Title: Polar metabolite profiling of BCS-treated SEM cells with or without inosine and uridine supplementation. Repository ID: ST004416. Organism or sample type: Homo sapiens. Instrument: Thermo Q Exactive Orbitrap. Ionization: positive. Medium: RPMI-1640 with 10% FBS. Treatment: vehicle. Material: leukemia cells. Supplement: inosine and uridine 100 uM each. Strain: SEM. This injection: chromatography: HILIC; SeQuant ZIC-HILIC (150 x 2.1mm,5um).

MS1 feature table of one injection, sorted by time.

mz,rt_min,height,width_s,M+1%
175.131,14.11,1.3e5,24,-
177.126,14.11,6.3e4,14,-
706.367,14.11,4.4e4,12,-
621.568,14.13,1.9e5,12,-
621.193,14.17,1.7e5,14,-
175.182,14.17,1.2e5,21,-
185.136,14.17,1.2e5,23,-
828.423,14.19,1.5e5,29,-
175.180,14.21,2.1e5,14,-
712.078,14.21,8.8e4,5,-
185.194,14.21,7.1e4,31,-
221.003,14.21,5.3e4,128,-
175.056,14.23,1.9e5,11,-
185.060,14.23,6.6e4,32,-
404.308,14.27,4.9e4,20,-
828.756,14.29,6.7e4,10,-
621.819,14.35,5.0e4,19,-
993.706,14.37,8.0e4,13,-
526.104,14.43,8.1e4,43,-
531.060,14.43,6.1e4,46,-
119.086,14.45,2.3e5,138,-
621.944,14.45,4.8e4,13,-
189.135,14.47,2.2e5,29,-
382.876,14.47,4.5e4,191,-
712.077,14.53,9.0e4,29,-
766.776,14.55,4.7e4,12,-
621.819,14.55,4.4e4,22,-
712.363,14.65,5.0e4,22,-
400.887,14.67,5.4e4,157,-
262.050,14.73,1.1e5,94,-
993.305,14.73,5.3e4,25,-
618.198,14.75,7.7e4,25,-
712.007,14.79,6.1e4,6,-
256.263,14.81,4.4e4,161,-
827.755,14.83,6.8e4,46,-
391.960,14.83,5.0e4,198,-
710.507,14.85,1.1e5,8,-
166.071,14.85,5.7e4,99,-
315.174,14.89,6.5e4,173,-
310.310,14.91,4.6e4,142,-
